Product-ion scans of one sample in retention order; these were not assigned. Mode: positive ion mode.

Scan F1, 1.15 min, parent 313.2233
239.039   1000
257.265   897
295.159   809
109.139   652
123.167   578
187.959   556
211.207   486
226.022   479
294.934   443
298.923   391

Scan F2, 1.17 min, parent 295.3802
239.160   1000
277.228   549
223.101   455
192.210   354
211.029   294
169.084   286
190.950   187
279.312   174
276.089   152
278.136   147

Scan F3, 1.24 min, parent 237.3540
195.067   1000
219.057   761
165.055   724
173.078   562
207.050   544
177.045   429
177.992   117
195.987   99
166.037   90
202.036   86

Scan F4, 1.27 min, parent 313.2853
255.939   1000
109.110   717
295.077   716
283.943   690
297.069   584
257.287   573
212.991   540
294.123   519
283.179   515
291.213   504

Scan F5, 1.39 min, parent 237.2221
195.013   1000
219.025   588
165.066   562
173.077   521
207.029   472
177.099   461
208.023   137
204.866   121
196.174   102
218.059   91

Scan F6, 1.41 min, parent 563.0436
543.984   1000
544.966   619
546.025   137
308.087   92
529.027   75
546.889   74
310.080   54
518.039   54
527.037   54
499.179   53

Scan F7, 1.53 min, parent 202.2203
162.052   1000
185.083   137
150.048   137
175.068   82
164.928   80
187.049   67
149.053   45

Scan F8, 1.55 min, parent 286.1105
268.084   1000
250.096   263
269.118   128
208.121   87

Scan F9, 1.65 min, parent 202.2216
162.031   1000
182.961   451
150.017   268
185.143   170
187.102   144
174.081   86
129.021   85
177.959   59
101.116   45

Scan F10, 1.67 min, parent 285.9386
268.091   1000
266.032   368
208.039   192
250.029   153
213.958   129
215.856   113
267.014   111
229.991   102
231.015   93
251.091   92

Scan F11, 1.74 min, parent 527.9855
369.969   1000
467.132   308
502.235   264
397.020   262
508.867   244
390.048   243
510.965   234
498.181   232
507.806   229
498.805   225

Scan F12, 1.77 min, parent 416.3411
370.035   1000
370.935   210
391.834   200
388.167   187
391.458   148
390.100   145
286.041   142
389.091   141
387.975   122
355.200   117

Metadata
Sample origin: Fungi
Instrument: amaZon X
Preparation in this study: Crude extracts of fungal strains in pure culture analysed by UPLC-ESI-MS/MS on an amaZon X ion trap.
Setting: root endosphere isolate
Material: crude extract of pure fungal culture
Method: UPLC-ESI-MS/MS, amaZon X
Title: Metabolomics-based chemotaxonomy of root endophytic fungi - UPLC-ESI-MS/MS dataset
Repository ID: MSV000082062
